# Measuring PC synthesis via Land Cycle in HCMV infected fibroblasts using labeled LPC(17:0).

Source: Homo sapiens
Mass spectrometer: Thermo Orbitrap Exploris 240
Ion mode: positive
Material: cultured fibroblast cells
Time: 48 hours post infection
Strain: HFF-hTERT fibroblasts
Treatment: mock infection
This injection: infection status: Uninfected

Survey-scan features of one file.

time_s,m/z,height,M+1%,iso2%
90,947.4053,6.5e4,-,-
90,1313.2638,6.5e4,-,-
90,689.5495,6.2e4,-,-
90,509.8854,6.1e4,-,-
90,1078.2263,6.1e4,-,-
90,872.3744,5.8e4,-,-
90,1317.2589,5.7e4,-,-
90,397.7598,5.6e4,-,-
90,1393.0412,5.5e4,-,-
90,761.6584,5.2e4,-,-
90,1659.8094,5.2e4,-,-
91,1310.0613,3.6e5,-,-
91,898.3581,2.2e5,-,-
91,550.6078,1.7e5,-,-
91,1296.1566,1.5e5,-,-
91,807.4632,1.5e5,-,-
91,773.4920,1.4e5,-,-
91,962.3080,1.3e5,-,-
91,723.4846,1.3e5,-,-
91,254.8236,1.0e5,-,-
91,564.3587,9.9e4,-,-
91,370.7409,9.7e4,-,-
91,1328.1300,9.5e4,-,-
91,1101.2506,9.5e4,-,-
91,1020.2669,9.0e4,-,-
91,783.4771,8.7e4,-,-
91,1316.0527,8.5e4,-,-
91,951.3626,8.5e4,-,-
91,515.6741,8.5e4,-,-
91,923.3800,7.8e4,-,-
91,693.5435,7.8e4,-,-
91,1330.1273,7.7e4,-,-
91,1481.9394,7.2e4,-,-
91,396.8014,7.1e4,-,-
91,257.2668,6.9e4,-,-
91,753.4622,6.8e4,-,-
91,869.4157,6.6e4,-,-
91,1324.2109,6.6e4,-,-
91,1310.3060,5.9e4,-,-
91,1159.2082,5.8e4,-,-
91,401.7539,5.4e4,-,-
91,809.4603,2.0e5,-,-
91,668.5218,1.4e5,-,-
91,1314.0555,1.3e5,-,-
91,432.2802,1.2e5,-,-
91,610.5631,1.1e5,-,-
91,1337.0798,1.0e5,-,-
91,1366.0232,1.0e5,-,-
91,388.2541,1.0e5,-,-
91,927.3741,8.5e4,-,-
91,865.4215,8.1e4,-,-
91,1284.2489,7.4e4,-,-
91,1323.1752,7.2e4,-,-
91,953.8395,6.7e4,-,-
91,794.4673,6.4e4,-,-
91,1312.3027,5.5e4,-,-
91,1315.2617,5.5e4,-,-
92,217.1046,2.0e5,-,-
92,902.3520,1.9e5,-,-
92,811.4572,1.3e5,-,-
92,985.3328,1.1e5,-,-
92,520.3326,1.1e5,-,-
92,836.4056,9.4e4,-,-
92,283.1750,9.2e4,-,-
92,476.3064,8.5e4,-,-
92,904.3492,7.8e4,-,-
92,871.3759,7.7e4,-,-
92,1281.2897,7.6e4,-,-
92,1045.2887,7.3e4,-,-
92,231.1202,7.3e4,-,-
92,813.4544,6.9e4,-,-
92,728.4773,6.6e4,-,-
92,1657.8141,5.0e4,-,-
93,353.2223,3.0e5,25,-
93,453.3434,2.2e5,-,-
93,566.4273,2.0e5,27,-
93,340.2593,1.9e5,-,-
93,792.4704,8.3e4,-,-
93,344.2278,8.0e4,-,-
93,355.0634,6.4e4,-,-
93,981.3387,6.3e4,-,-
93,957.3157,6.2e4,-,-
93,1327.1692,6.1e4,-,-
93,685.2835,5.8e4,-,-
93,1372.0130,5.4e4,-,-
94,520.1687,1.5e5,44,-
94,257.0995,1.5e5,-,-
94,1043.2914,9.8e4,-,-
94,608.3849,6.9e4,-,-
94,684.5851,5.5e4,-,-
95,229.1046,6.0e5,12,-
95,287.1464,3.0e5,-,-
95,335.1252,5.1e4,-,-
95,259.1323,1.5e5,-,-
95,289.1620,1.1e5,-,-
95,238.1413,1.0e5,-,-
96,367.1321,1.0e5,-,-
96,251.0888,6.7e4,-,-
97,253.1046,9.8e4,-,-
97,455.1887,8.6e4,-,-
97,273.1308,8.3e4,-,-
97,925.3770,6.9e4,-,-
97,751.5019,5.5e4,-,-
98,216.9226,1.2e5,-,-
98,987.3301,8.7e4,-,-
98,370.2952,6.7e4,-,-
98,770.6328,5.4e4,-,-
98,215.0890,5.3e4,-,-
98,254.1726,5.0e4,-,-
99,790.4733,9.3e4,-,-
99,226.9514,8.5e4,-,-
99,279.0932,5.7e4,-,-
99,309.1267,5.4e4,-,-
99,802.5040,5.0e4,-,-
100,271.1514,1.8e5,-,-
100,216.1287,1.5e5,-,-
100,450.2333,9.8e4,-,-
100,209.0784,9.4e4,-,-
100,363.1566,8.7e4,-,-
100,201.0905,7.2e4,-,-
100,317.1742,4.8e5,20,-
100,252.1570,3.5e5,17,-
100,235.0940,2.7e5,-,-
100,227.1754,2.6e5,-,-
100,345.1883,2.3e5,-,-
100,257.1359,2.2e5,-,-
100,223.0941,1.2e5,-,-
100,375.2160,1.2e5,-,-
100,316.1776,1.0e5,-,-
100,227.1253,9.2e4,-,-
100,358.2277,8.9e4,-,-
100,403.2303,8.8e4,-,-
100,636.6554,7.4e4,-,-
100,471.2141,7.2e4,-,-
100,321.0944,6.7e4,-,-
100,810.5307,5.7e4,-,-
100,263.1253,5.4e4,-,-
100,392.7957,5.4e4,-,-
100,329.1570,5.3e4,-,-
100,227.0891,5.1e4,-,-
101,453.1754,2.0e5,25,-
101,470.2019,1.7e5,-,-
101,225.1097,1.6e5,-,-
101,489.2246,1.5e5,-,-
101,241.1046,1.3e5,-,-
101,213.1097,1.2e5,-,-
101,243.1202,1.1e5,-,-
101,229.1410,8.5e4,-,-
101,387.2353,7.6e4,-,-
101,381.2483,6.5e4,-,-
101,258.1359,6.4e4,-,-
101,762.6011,6.2e4,-,-
101,297.1307,6.2e4,-,-
101,752.5721,5.6e4,-,-
102,425.2145,9.6e4,-,-
102,217.1070,9.5e4,-,-
102,271.1152,8.9e4,-,-
102,509.8855,8.1e4,-,-
102,239.0890,7.9e4,-,-
102,433.2067,7.8e4,-,-
102,333.1308,6.6e4,-,-
102,313.1619,5.3e4,-,-
103,315.1776,4.6e5,13,-
103,226.1801,4.1e5,17,-
103,281.1746,2.2e5,-,-
103,483.2716,1.1e5,-,-
103,381.1673,9.5e4,-,-
103,345.1671,6.0e4,-,-
103,363.1989,5.7e4,-,-
103,454.3469,5.2e4,-,-
104,423.2141,1.5e5,-,-
104,211.0941,1.4e5,-,-
104,237.1097,1.1e5,-,-
104,255.1202,9.8e4,-,-
104,347.1827,9.8e4,-,-
104,473.1440,8.1e4,-,-
104,283.1151,6.0e4,-,-
104,311.1464,5.2e4,-,-
104,288.1545,5.1e4,-,-
105,329.1933,2.3e5,24,-
105,356.2795,1.4e5,-,-
105,233.0783,1.3e5,-,-
105,359.2040,1.2e5,-,-
105,251.1852,6.7e4,-,-
105,373.2196,1.7e5,-,-
105,342.1910,1.0e5,-,-
105,514.3585,1.0e5,-,-
105,456.3166,9.0e4,-,-
105,363.1777,7.9e4,-,-
105,354.2485,7.5e4,-,-
105,375.1777,7.5e4,-,-
105,219.0967,6.2e4,-,-
105,440.3218,5.7e4,-,-
105,355.0699,5.4e4,-,-
105,293.1359,5.1e4,-,-
106,250.1777,3.6e5,-,-
106,413.2661,1.1e5,-,-
106,221.1165,6.5e4,-,-
107,385.2989,1.7e5,-,-
107,598.2065,7.7e4,-,-
